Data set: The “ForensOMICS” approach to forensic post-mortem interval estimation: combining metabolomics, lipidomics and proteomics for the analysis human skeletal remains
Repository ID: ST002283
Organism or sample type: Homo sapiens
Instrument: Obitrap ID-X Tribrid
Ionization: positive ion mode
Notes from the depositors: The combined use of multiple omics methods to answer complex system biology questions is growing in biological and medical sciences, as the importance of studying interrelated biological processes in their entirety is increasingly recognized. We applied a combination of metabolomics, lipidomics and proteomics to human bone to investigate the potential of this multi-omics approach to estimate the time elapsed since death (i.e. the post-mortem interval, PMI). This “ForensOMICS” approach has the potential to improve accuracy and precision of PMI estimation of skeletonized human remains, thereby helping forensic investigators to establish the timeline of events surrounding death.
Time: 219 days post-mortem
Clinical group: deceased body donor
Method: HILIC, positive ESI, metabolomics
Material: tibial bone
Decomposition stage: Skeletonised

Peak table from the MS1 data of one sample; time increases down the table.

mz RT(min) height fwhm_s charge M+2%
496.303 3.16 8.4e4 4 2 -
222.148 3.16 8.2e4 4 - -
292.211 3.16 7.8e4 4 - -
244.144 3.16 7.7e4 3 - -
256.132 3.16 7.2e4 3 - -
152.106 3.16 6.7e4 3 - -
152.118 3.16 6.5e4 5 - -
314.170 3.16 6.5e4 5 - -
225.133 3.16 6.5e4 5 - -
123.964 3.16 5.7e4 7 - -
156.138 3.16 5.2e4 15 - -
519.042 3.16 5.0e4 3 - -
880.615 3.16 5.0e4 4 - -
169.133 3.16 4.9e4 3 - -
185.070 3.16 4.9e4 4 - -
391.284 3.16 4.9e4 7 - -
150.055 3.16 4.7e4 4 - -
244.042 3.16 4.7e4 4 - -
181.097 3.16 4.6e4 5 - -
107.966 3.16 4.6e4 18 - -
228.047 3.16 4.5e4 3 - -
240.134 3.16 4.4e4 7 - -
231.149 3.16 4.3e4 3 - -
299.171 3.16 4.3e4 3 - -
393.311 3.16 3.9e4 2 - -
250.093 3.16 3.9e4 3 - -
195.149 3.17 2.8e5 3 1 -
419.315 3.17 2.2e5 14 1 -
128.143 3.17 1.9e5 2 - -
173.462 3.17 1.9e5 3 - -
474.290 3.17 1.1e5 5 - -
385.207 3.17 1.1e5 7 - -
178.122 3.17 9.3e4 7 - -
311.174 3.17 8.1e4 3 - -
193.133 3.17 8.1e4 6 - -
302.134 3.17 7.4e4 4 - -
149.070 3.17 6.1e4 10 - -
188.118 3.17 5.5e4 4 - -
518.316 3.17 4.5e4 9 2 -
613.094 3.17 4.1e4 5 - -
